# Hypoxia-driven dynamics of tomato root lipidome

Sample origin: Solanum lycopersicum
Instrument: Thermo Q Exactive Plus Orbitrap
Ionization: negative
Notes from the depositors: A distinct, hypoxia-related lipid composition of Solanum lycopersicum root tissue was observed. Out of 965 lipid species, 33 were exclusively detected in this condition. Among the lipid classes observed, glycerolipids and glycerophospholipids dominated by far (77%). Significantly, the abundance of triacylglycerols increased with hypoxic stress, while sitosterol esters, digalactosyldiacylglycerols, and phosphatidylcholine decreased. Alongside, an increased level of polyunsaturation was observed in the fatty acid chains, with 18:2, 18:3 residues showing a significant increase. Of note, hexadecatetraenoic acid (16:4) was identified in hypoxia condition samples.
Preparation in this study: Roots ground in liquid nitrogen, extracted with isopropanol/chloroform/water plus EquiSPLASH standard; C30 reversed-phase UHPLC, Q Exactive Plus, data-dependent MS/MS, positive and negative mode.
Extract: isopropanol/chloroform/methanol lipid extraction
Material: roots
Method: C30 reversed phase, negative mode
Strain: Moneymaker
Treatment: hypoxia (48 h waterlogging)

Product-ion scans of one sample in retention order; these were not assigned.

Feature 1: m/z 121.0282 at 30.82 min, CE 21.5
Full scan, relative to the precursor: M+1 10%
```
52.2116  0.014
52.2324  0.019
56.1400  0.014
62.1379  0.016
70.4382  0.113
75.3225  0.015
81.6400  0.018
83.1303  0.018
94.0281  0.039
110.4961  0.016
121.0282  1.000
```

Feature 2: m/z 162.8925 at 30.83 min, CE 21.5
```
69.9800  0.058
69.9844  0.113
91.9005  0.015
103.0741  0.015
118.9911  0.033
119.0126  0.024
119.0490  0.067
121.0396  0.019
162.8925  1.000
```

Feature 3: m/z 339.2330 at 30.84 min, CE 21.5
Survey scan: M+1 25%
```
163.1114  0.037
339.2328  1.000
```

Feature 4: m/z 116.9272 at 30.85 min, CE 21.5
```
70.8846  0.011
70.8887  0.007
71.0486  0.005
73.0280  0.035
99.9243  0.110
100.9242  0.007
116.9271  1.000
```

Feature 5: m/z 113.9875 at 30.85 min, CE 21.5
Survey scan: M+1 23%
```
59.0488  0.067
68.9942  1.000
69.9976  0.820
113.9876  0.182
```

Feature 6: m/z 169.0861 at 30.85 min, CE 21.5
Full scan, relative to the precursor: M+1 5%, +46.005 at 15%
```
71.0485  0.080
97.0644  0.091
123.0800  0.041
125.0598  0.080
125.0958  1.000
134.8640  0.054
169.0860  0.448
```

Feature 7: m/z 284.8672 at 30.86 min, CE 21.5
```
112.9841  0.107
158.8889  0.116
252.8508  0.040
252.8770  1.000
```

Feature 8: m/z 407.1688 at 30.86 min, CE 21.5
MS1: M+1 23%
```
68.9941  0.074
70.0802  0.332
112.9842  1.000
```

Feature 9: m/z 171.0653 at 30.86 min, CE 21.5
```
68.9940  0.094
74.9604  0.345
76.9559  0.482
102.9553  0.075
109.0642  0.086
111.0798  0.075
112.9842  1.000
117.0073  0.060
127.0751  0.618
127.1114  0.072
171.0650  0.348
```

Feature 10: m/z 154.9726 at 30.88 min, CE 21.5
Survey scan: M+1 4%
```
58.9899  0.116
60.9856  0.294
68.9942  0.176
69.9024  0.056
69.9067  0.045
112.9842  1.000
```

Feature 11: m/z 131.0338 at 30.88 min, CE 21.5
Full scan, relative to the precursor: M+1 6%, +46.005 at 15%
```
55.9105  0.124
61.9866  0.144
71.9827  0.143
79.9716  0.137
85.0642  0.424
87.0437  1.000
99.9234  0.161
99.9740  0.141
113.9247  0.344
131.0339  0.720
```

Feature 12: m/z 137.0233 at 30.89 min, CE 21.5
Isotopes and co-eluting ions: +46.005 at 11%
```
93.0330  1.000
108.0203  0.222
137.0235  0.946
```

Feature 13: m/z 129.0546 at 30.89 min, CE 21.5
```
61.9868  0.582
85.0280  1.000
101.0227  0.323
```

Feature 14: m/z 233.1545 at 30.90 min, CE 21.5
```
83.0487  0.020
112.9840  0.131
138.9987  0.406
157.8842  0.021
159.0647  0.018
159.8930  0.025
188.9422  0.074
200.8657  0.036
200.9391  0.102
201.9401  0.088
215.1552  0.019
233.1552  1.000
```

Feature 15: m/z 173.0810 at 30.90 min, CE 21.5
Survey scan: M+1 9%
```
55.0483  0.023
59.0122  0.086
76.9574  0.062
78.9530  0.089
111.0442  0.026
111.0802  0.582
112.9842  0.154
127.1115  0.028
129.0537  0.035
129.0911  0.052
129.8784  0.063
142.0500  0.025
145.0861  0.027
155.8857  0.029
173.0810  1.000
```

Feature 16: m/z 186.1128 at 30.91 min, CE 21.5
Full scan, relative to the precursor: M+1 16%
```
112.9842  0.043
125.0959  0.560
142.8968  0.083
148.8643  0.028
158.8921  0.145
186.1128  1.000
```

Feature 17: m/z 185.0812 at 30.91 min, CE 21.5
```
69.9258  0.064
123.0804  0.138
125.0959  0.275
139.1625  0.055
140.8987  0.669
141.0909  0.797
146.8981  0.059
156.8938  1.000
185.0811  0.748
```

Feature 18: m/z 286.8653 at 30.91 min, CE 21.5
```
112.9842  0.176
160.8875  0.116
254.8752  1.000
```

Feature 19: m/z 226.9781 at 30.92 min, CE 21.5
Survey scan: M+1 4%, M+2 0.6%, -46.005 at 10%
```
68.9942  0.086
69.0674  0.061
112.9842  1.000
```

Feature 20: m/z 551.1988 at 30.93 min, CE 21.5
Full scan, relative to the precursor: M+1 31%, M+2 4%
```
68.9942  0.108
112.9842  1.000
```

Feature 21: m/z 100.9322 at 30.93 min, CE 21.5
```
99.9243  0.323
100.9246  0.578
100.9322  1.000
100.9446  0.490
101.0229  0.029
```

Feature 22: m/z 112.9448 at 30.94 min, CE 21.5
```
68.9942  1.000
```

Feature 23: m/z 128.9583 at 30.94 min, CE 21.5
```
53.0260  0.230
63.0917  0.164
83.8755  0.187
85.0281  1.000
99.9242  0.257
101.0232  0.381
```

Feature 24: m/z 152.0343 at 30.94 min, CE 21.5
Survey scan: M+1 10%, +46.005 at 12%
```
53.0136  0.026
94.8906  0.029
108.0440  0.055
109.0289  0.024
114.9763  0.028
122.0358  0.031
133.0718  0.027
152.0341  1.000
```

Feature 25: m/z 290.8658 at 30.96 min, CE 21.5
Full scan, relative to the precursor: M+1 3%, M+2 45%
```
164.8881  0.110
258.8757  1.000
```

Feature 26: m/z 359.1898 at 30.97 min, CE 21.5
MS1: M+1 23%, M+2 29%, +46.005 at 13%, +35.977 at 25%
```
102.8561  0.183
112.9845  0.293
233.1657  1.000
295.1823  0.467
```

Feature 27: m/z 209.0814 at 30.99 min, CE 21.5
```
177.8591  1.000
178.8576  0.317
```

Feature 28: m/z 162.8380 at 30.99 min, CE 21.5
```
87.8969  0.018
118.9912  0.066
119.0489  0.068
162.8381  1.000
```

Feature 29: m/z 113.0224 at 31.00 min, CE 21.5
```
68.9942  1.000
```

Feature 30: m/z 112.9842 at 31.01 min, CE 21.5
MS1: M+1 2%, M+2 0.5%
```
68.9942  1.000
112.9842  0.093
```

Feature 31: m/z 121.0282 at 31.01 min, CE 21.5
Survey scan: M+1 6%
```
61.9867  0.016
69.8405  0.114
69.8448  0.069
94.0282  0.034
121.0282  1.000
```

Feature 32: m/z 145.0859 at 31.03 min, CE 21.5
```
83.0487  0.243
99.0801  0.111
99.9241  0.082
100.9322  0.369
101.0594  0.198
115.9194  1.000
116.9197  0.076
116.9273  0.052
145.0858  0.250
```

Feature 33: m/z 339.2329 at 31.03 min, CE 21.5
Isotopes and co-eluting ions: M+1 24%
```
163.1114  0.037
339.2329  1.000
```

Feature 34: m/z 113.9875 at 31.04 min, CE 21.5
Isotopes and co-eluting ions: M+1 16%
```
57.0331  0.042
59.0487  0.064
68.9942  1.000
69.9976  0.978
97.9299  0.044
113.9876  0.197
```

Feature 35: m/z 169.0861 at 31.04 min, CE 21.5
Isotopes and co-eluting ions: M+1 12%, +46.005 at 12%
```
71.0486  0.100
97.0644  0.059
125.0594  0.049
125.0958  1.000
169.0860  0.467
```

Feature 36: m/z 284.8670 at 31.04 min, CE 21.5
```
112.9841  0.082
158.8896  0.086
252.8769  1.000
```

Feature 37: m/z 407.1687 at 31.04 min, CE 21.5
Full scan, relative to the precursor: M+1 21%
```
68.9943  0.085
70.9972  0.144
112.9842  1.000
```

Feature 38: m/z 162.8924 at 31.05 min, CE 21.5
```
53.0176  0.013
58.9845  0.014
69.9797  0.022
69.9836  0.157
118.9912  0.048
119.0127  0.028
119.0493  0.052
129.1682  0.015
135.0443  0.016
162.8926  1.000
```

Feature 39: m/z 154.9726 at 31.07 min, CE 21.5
```
58.9900  0.106
60.9856  0.258
68.9943  0.175
112.9842  1.000
```

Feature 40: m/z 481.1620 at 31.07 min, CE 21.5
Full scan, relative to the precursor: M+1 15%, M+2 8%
```
59.0124  0.101
112.9845  0.054
159.8800  0.043
197.0368  0.043
347.1770  1.000
350.7352  0.047
391.1676  0.056
```
